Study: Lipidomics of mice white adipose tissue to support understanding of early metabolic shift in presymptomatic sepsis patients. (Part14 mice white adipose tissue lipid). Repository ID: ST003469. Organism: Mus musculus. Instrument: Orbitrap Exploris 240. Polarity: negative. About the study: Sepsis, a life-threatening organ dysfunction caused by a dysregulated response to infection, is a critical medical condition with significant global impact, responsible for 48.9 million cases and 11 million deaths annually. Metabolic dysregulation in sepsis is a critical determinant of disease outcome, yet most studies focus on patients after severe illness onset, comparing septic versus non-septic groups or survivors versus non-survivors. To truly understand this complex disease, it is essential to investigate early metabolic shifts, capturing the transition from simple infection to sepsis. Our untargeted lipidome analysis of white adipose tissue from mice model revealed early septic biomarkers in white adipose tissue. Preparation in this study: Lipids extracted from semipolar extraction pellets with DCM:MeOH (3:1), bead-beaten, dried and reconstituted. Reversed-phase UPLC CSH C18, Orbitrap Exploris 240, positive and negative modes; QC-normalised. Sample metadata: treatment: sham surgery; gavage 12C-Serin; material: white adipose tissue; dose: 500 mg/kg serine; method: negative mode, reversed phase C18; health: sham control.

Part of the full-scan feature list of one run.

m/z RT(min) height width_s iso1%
902.113 4.78 3.8e6 7 76
877.157 4.78 1.6e6 8 -
202.079 4.79 3.4e6 6 10
203.087 4.79 1.3e6 6 -
803.196 4.80 5.7e7 5 77
239.060 4.80 4.6e7 5 -
223.028 4.80 1.7e7 5 -
793.167 4.80 6.5e6 5 74
240.059 4.80 6.3e6 5 8
387.097 4.80 5.3e6 5 35
241.056 4.80 4.3e6 5 -
224.027 4.80 2.2e6 5 9
829.193 4.80 1.5e6 5 -
830.193 4.80 1.5e6 5 68
313.078 4.81 7.9e6 5 24
225.025 4.81 1.8e6 5 -
820.186 4.81 1.4e6 6 75
873.159 4.82 1.1e7 8 81
897.080 4.83 1.0e6 8 42
882.055 4.84 5.8e6 10 77
885.053 4.84 4.6e6 10 -
888.050 4.84 1.0e6 10 -
789.144 4.96 5.9e6 5 67
671.099 4.96 4.0e6 5 60
743.139 4.96 3.6e6 5 68
916.007 4.96 3.2e6 5 66
914.009 4.96 2.7e6 5 73
905.113 4.96 1.9e6 5 71
924.037 4.96 1.7e6 5 70
905.978 4.96 9.9e5 5 76
206.973 5.18 1.6e6 79 -
695.994 5.18 9.0e5 6 50
714.054 5.20 4.6e6 6 54
695.130 5.20 4.2e6 5 56
704.026 5.20 4.2e6 6 55
708.021 5.20 1.6e6 6 41
724.083 5.20 1.5e6 5 57
728.107 5.20 8.2e5 5 65
743.139 5.34 1.7e7 5 72
878.032 5.34 6.8e6 6 76
870.001 5.34 5.9e6 5 63
868.003 5.34 4.8e6 5 73
857.131 5.34 3.2e6 5 74
859.110 5.34 2.8e6 6 86
779.115 5.34 2.7e6 5 67
888.061 5.34 1.7e6 6 78
202.079 5.34 1.6e6 5 17
806.134 5.35 2.8e6 5 70
822.070 5.46 3.1e6 6 63
813.175 5.46 2.2e6 6 61
814.040 5.46 1.6e6 6 53
832.099 5.46 1.6e6 6 69
812.042 5.46 1.2e6 6 66
870.001 5.59 2.1e6 5 62
868.003 5.59 1.9e6 5 67
859.106 5.59 1.6e6 6 66
888.060 5.59 9.1e5 6 73
878.032 5.60 3.0e6 6 76
743.139 5.60 2.7e6 6 71
840.009 5.79 1.0e6 6 55
838.011 5.79 8.9e5 6 68
893.155 5.89 1.4e6 7 84
1028.049 5.89 1.1e6 7 85
778.044 5.92 1.2e6 5 59
743.139 6.02 2.6e6 6 72
789.144 6.02 2.4e6 6 76
859.104 6.02 1.7e6 6 79
857.131 6.02 1.4e6 6 78
779.115 6.02 8.9e5 6 70
870.001 6.03 3.4e6 6 60
868.003 6.03 2.8e6 6 72
878.032 6.03 2.7e6 6 77
864.071 6.12 9.2e5 5 60
856.040 6.13 1.4e6 5 59
854.042 6.13 1.2e6 5 71
845.146 6.13 8.4e5 5 77
797.165 6.15 1.5e6 5 63
729.177 6.17 1.5e7 5 65
956.074 6.17 5.7e6 11 -
961.070 6.17 2.0e6 12 -
521.082 6.17 2.0e6 5 48
611.133 6.17 1.4e6 5 -
612.133 6.17 9.7e5 5 -
950.177 6.19 3.7e6 9 -
877.215 6.21 4.9e7 5 80
239.060 6.21 3.0e7 5 -
313.078 6.21 1.3e7 5 21
223.028 6.21 1.3e7 5 -
867.186 6.21 5.0e6 7 87
240.058 6.21 3.6e6 5 9
202.079 6.21 3.2e6 7 14
894.205 6.21 1.9e6 7 86
224.027 6.21 1.6e6 5 11
903.211 6.21 1.4e6 6 83
387.097 6.21 1.4e6 5 32
297.047 6.21 1.2e6 6 22
225.025 6.21 1.1e6 7 -
966.103 6.22 6.7e6 10 85
976.132 6.22 4.4e6 7 83
241.056 6.22 2.8e6 5 -
951.176 6.22 1.8e6 9 -
962.068 6.22 1.4e6 12 -
203.087 6.22 1.1e6 7 -
893.154 6.23 8.8e5 5 72
947.178 6.24 9.2e6 9 79
958.072 6.27 6.8e6 12 66
957.075 6.27 4.4e6 12 -
994.048 6.27 8.8e5 12 89
729.177 6.36 1.9e7 6 68
593.122 6.36 8.6e6 6 58
719.149 6.36 5.6e6 6 58
683.172 6.36 3.7e6 6 -
812.032 6.36 3.7e6 7 44
684.173 6.36 2.7e6 6 68
746.167 6.36 2.5e6 7 73
797.165 6.37 4.4e6 7 71
799.142 6.37 3.6e6 7 73
808.037 6.38 7.2e6 7 67
818.065 6.38 6.5e6 7 67
828.094 6.38 1.4e6 7 71
826.560 6.42 1.0e6 7 43
841.071 6.59 1.0e6 7 61
832.043 6.59 8.9e5 5 -
818.065 6.60 2.4e7 8 65
810.034 6.60 1.7e7 8 55
808.037 6.60 1.5e7 8 69
747.168 6.60 3.3e6 8 -
755.174 6.60 1.9e6 7 60
816.070 6.60 1.4e6 8 69
831.043 6.60 1.0e6 7 -
806.041 6.60 8.7e5 8 70
593.122 6.61 1.2e8 7 56
683.172 6.61 1.9e7 6 60
799.138 6.61 1.3e7 8 64
719.149 6.61 8.7e6 7 67
797.165 6.61 5.8e6 9 66
202.079 6.61 4.4e6 8 11
203.087 6.61 1.8e6 7 -
729.177 6.61 1.8e6 8 70
749.166 6.61 1.2e6 8 -
833.043 6.61 8.9e5 7 75
828.094 6.62 1.2e7 8 64
773.067 6.62 1.1e6 6 69
746.168 6.64 5.0e6 8 -
639.128 6.64 3.6e6 7 60
748.166 6.64 2.7e6 8 -
740.546 6.65 1.9e6 6 41
546.189 6.72 1.8e6 8 -
548.186 6.73 1.7e6 8 37
747.565 6.85 1.4e6 8 46
782.637 7.10 1.1e6 8 48
898.087 7.22 3.4e6 7 59
896.089 7.22 2.9e6 7 73
888.058 7.22 1.7e6 7 70
906.118 7.22 1.6e6 7 72
886.060 7.22 1.3e6 7 71
887.193 7.23 1.9e6 7 72
826.560 7.43 9.0e5 9 53
743.139 7.58 7.1e6 9 -
903.153 7.58 3.1e6 8 -
905.152 7.58 2.1e6 8 -
746.137 7.58 1.8e6 9 44
948.183 7.58 1.4e6 9 -
871.163 7.59 1.9e6 8 62
202.079 7.59 1.7e6 15 10
870.166 7.59 1.6e6 8 -
932.105 7.60 6.3e6 7 82
922.077 7.60 6.2e6 7 81
960.051 7.60 1.6e6 7 66
958.053 7.60 1.3e6 6 70
745.137 7.61 4.3e6 8 -
904.153 7.61 2.6e6 8 -
949.181 7.61 1.3e6 9 49
906.152 7.61 1.1e6 8 52
968.082 7.61 9.2e5 8 81
744.139 7.62 4.9e6 9 -
947.182 7.62 1.9e6 9 -
869.165 7.62 1.9e6 8 -
896.184 7.62 1.2e6 8 78
902.113 7.69 1.1e7 6 72
249.978 7.69 1.1e6 3 -
892.084 7.70 6.3e6 8 78
884.053 7.71 2.2e6 9 66
882.055 7.71 2.0e6 8 71
667.141 7.72 5.3e6 7 62
793.168 7.72 9.3e5 7 67
873.158 7.73 2.8e6 8 78
595.101 7.73 1.4e6 7 54
802.560 7.75 7.8e6 9 50
206.973 7.82 5.2e6 12 5
249.978 7.82 1.5e6 3 8
235.926 7.82 1.3e6 3 -
325.184 7.82 1.2e6 3 20
311.169 7.82 1.1e6 3 19
976.132 7.82 1.1e6 3 77
966.103 7.82 1.0e6 3 77
239.949 7.82 9.1e5 3 -
352.853 7.82 8.9e5 3 -
219.845 7.83 8.5e5 83 -
843.167 7.88 8.7e5 7 62
854.061 7.89 1.5e6 7 58
852.063 7.89 1.3e6 7 77
862.092 7.89 9.3e5 7 73
828.575 7.92 2.4e6 14 50
1032.091 8.06 6.7e6 13 -
1031.093 8.06 4.5e6 12 -
1035.089 8.07 2.3e6 13 -
1042.120 8.08 5.6e6 13 -
1040.122 8.08 5.3e6 13 -
1052.150 8.09 1.9e6 12 56
1045.118 8.10 1.5e6 12 -
951.233 8.12 3.4e7 6 91
313.078 8.12 1.2e7 6 24
1021.197 8.12 8.0e6 11 84
239.060 8.12 7.9e6 7 -
943.203 8.12 4.9e6 8 62
223.028 8.12 4.7e6 6 -
941.205 8.12 4.3e6 7 83
202.079 8.12 2.4e6 14 12
968.223 8.12 2.2e6 8 78
297.047 8.12 1.4e6 6 22
1019.221 8.12 9.4e5 7 81
203.087 8.12 8.2e5 10 -
1030.093 8.13 5.1e6 12 -
387.097 8.13 1.8e6 6 30
977.230 8.13 1.1e6 6 96
240.059 8.13 1.1e6 6 11
461.116 8.13 9.3e5 7 36
1033.091 8.14 4.7e6 13 85
1050.151 8.14 2.6e6 12 94
1041.122 8.15 4.7e6 13 -
1036.087 8.15 1.4e6 13 -
1043.120 8.17 4.0e6 13 71
764.523 8.19 1.3e6 10 51
743.139 8.23 2.1e7 9 70
922.077 8.23 5.6e6 7 80
903.152 8.23 3.1e6 7 82
896.184 8.23 1.8e6 9 76
789.144 8.23 1.7e6 8 65
947.181 8.25 5.0e6 8 76
869.165 8.25 3.4e6 8 79
833.189 8.25 2.4e6 9 81
797.604 8.26 5.8e6 10 46
932.105 8.26 5.5e6 7 76
714.507 8.32 2.9e6 8 43
746.513 8.39 8.7e5 9 51
740.523 8.55 2.9e6 9 44
774.325 9.01 1.1e6 8 44
722.513 9.07 1.4e6 9 51
1006.124 9.12 8.5e5 9 86
972.106 9.56 3.0e6 8 65
962.077 9.56 1.4e6 9 67
960.079 9.56 1.0e6 8 82
970.108 9.57 2.5e6 9 77
804.575 9.57 1.3e6 11 47
996.096 9.57 8.2e5 10 89
961.212 9.59 1.5e6 8 79
980.134 9.59 1.3e6 8 79
582.510 9.75 9.7e5 9 38
1048.013 9.89 1.1e6 9 68
206.973 10.24 2.3e6 136 6
830.591 10.25 6.2e6 11 52
965.195 10.26 1.1e6 10 96
750.325 10.36 1.7e6 9 43
1025.161 10.36 1.7e6 9 96
743.139 10.50 4.0e6 8 70
202.079 10.51 2.0e6 12 -
1106.110 10.53 7.1e6 15 74
1095.216 10.53 6.1e6 12 95
1104.112 10.53 4.8e6 15 95
746.137 10.53 1.1e6 8 45
1098.215 10.54 3.1e6 13 60
1109.108 10.54 2.5e6 16 60
387.097 10.54 1.6e6 8 29
1020.221 10.54 9.7e5 9 47
313.078 10.55 4.7e6 8 24
1017.222 10.55 3.3e6 10 68
1015.224 10.55 2.8e6 10 91
1042.242 10.55 1.8e6 10 90
239.060 10.56 4.3e6 8 -
223.028 10.56 3.2e6 9 -
1025.252 10.57 2.1e7 8 96
1114.141 10.57 5.3e6 14 97
1108.108 10.57 4.6e6 16 -
766.539 10.57 2.3e6 10 45
1124.170 10.57 2.3e6 12 91
1120.136 10.57 9.2e5 13 -
1097.215 10.60 5.5e6 12 -
705.512 10.98 1.7e6 10 46
776.340 10.99 2.3e6 14 46
786.369 10.99 1.3e6 13 43
206.973 11.00 2.0e6 150 -
742.539 11.02 2.2e6 11 42
986.048 11.47 9.8e5 11 85
988.046 11.48 1.3e6 10 64
1046.124 12.58 2.2e6 12 70
1044.126 12.58 1.7e6 12 89
1036.231 12.58 8.4e5 11 -
1036.096 12.60 1.1e6 12 67
1056.154 12.60 9.3e5 11 59
1035.230 12.61 9.6e5 11 -
1054.155 12.61 9.4e5 10 -
1011.200 12.83 9.4e5 11 90
1079.188 12.83 8.3e5 11 93
1100.089 13.06 1.3e6 5 95
1029.193 13.08 1.1e6 4 102
1079.188 13.09 1.7e6 5 98
1003.170 13.09 1.1e6 5 65
1001.171 13.09 8.3e5 5 95
1139.152 13.09 8.2e5 5 89
965.195 13.10 6.6e6 5 85
875.145 13.10 2.3e6 5 81
752.341 13.11 2.2e6 5 44
762.369 13.12 1.1e6 5 42
681.512 13.13 1.7e6 5 37
593.122 13.15 1.7e6 5 55
1192.156 13.17 2.8e6 6 51
1188.159 13.18 3.4e6 7 -
1202.192 13.18 8.3e5 6 -
1091.241 13.19 7.7e6 5 65
1089.242 13.19 5.9e6 5 104
1180.127 13.19 4.5e6 6 81
1169.239 13.19 4.5e6 5 90
1116.267 13.19 2.7e6 5 104
1178.124 13.19 2.5e6 5 108
1099.271 13.20 7.6e7 4 104
239.060 13.20 2.4e7 4 -
223.028 13.20 2.1e7 4 -
313.078 13.20 8.8e6 4 23
387.097 13.20 3.6e6 4 38
240.059 13.20 3.0e6 4 10
241.056 13.20 2.4e6 5 -
224.027 13.20 2.3e6 5 21
225.025 13.20 2.0e6 4 -
1167.258 13.20 1.7e6 6 109
202.079 13.21 5.4e6 6 12
1072.168 13.21 3.6e6 5 94
1199.189 13.21 3.1e6 6 90
1115.210 13.21 2.5e6 4 59
203.087 13.21 2.2e6 5 -
297.047 13.21 1.6e6 5 -
1127.267 13.21 9.9e5 5 59
965.195 13.22 2.3e7 4 91
875.144 13.22 8.9e6 4 87
1028.158 13.22 4.2e6 8 58
1189.159 13.22 4.2e6 6 115
1071.167 13.22 3.3e6 6 -
1198.189 13.22 2.6e6 6 -
744.554 13.22 1.6e6 5 50
803.105 13.22 1.6e6 4 70
893.156 13.22 1.5e6 6 88
1085.219 13.23 1.3e6 3 98
707.527 13.24 1.4e6 5 34
1011.200 13.26 3.7e6 5 92
1085.128 13.26 1.5e6 4 103
206.973 13.26 1.3e6 23 -
1079.188 13.31 1.6e6 8 -
1081.187 13.31 1.4e6 8 -
1003.170 13.31 1.3e6 4 64
1001.171 13.31 1.0e6 4 101
1230.205 13.37 9.9e5 12 -
1088.156 13.38 1.1e6 6 90
1025.161 13.40 1.5e7 5 99
1160.054 13.40 1.0e6 5 101
1139.154 13.42 2.0e6 6 110
1063.136 13.42 1.0e6 5 82
1061.137 13.42 8.8e5 5 100
951.233 13.44 2.6e6 3 90
1011.200 13.46 4.7e6 8 89
965.195 13.49 1.9e7 4 93
875.145 13.49 6.8e6 3 -
876.145 13.49 6.2e6 3 78
1079.187 13.49 4.8e6 5 92
1001.171 13.49 3.2e6 5 84
1029.195 13.49 2.5e6 4 91
1028.191 13.49 2.3e6 3 -
1119.208 13.49 8.7e5 11 60
804.106 13.49 8.5e5 3 -
1102.087 13.50 5.9e6 3 69
1100.089 13.50 5.3e6 3 90
1110.117 13.50 4.1e6 3 85
1092.058 13.50 3.4e6 3 67
1090.059 13.50 1.9e6 4 108
249.978 13.50 9.5e5 15 -
951.233 13.53 1.6e7 3 87
1019.221 13.53 3.9e6 3 95
941.205 13.53 2.5e6 3 86
815.178 13.53 1.5e6 3 81
1040.122 13.53 1.2e6 3 84
1032.092 13.53 9.8e5 3 69
905.228 13.55 1.2e6 3 89
743.139 13.55 8.2e5 5 -
1120.143 13.57 2.5e6 3 75
1118.144 13.57 1.9e6 3 85
803.105 13.57 1.5e6 5 61
1130.173 13.57 1.4e6 3 54
1109.249 13.57 1.3e6 3 76
1128.174 13.57 1.1e6 3 78
1108.118 13.57 8.6e5 2 86
965.195 13.58 1.9e7 4 90
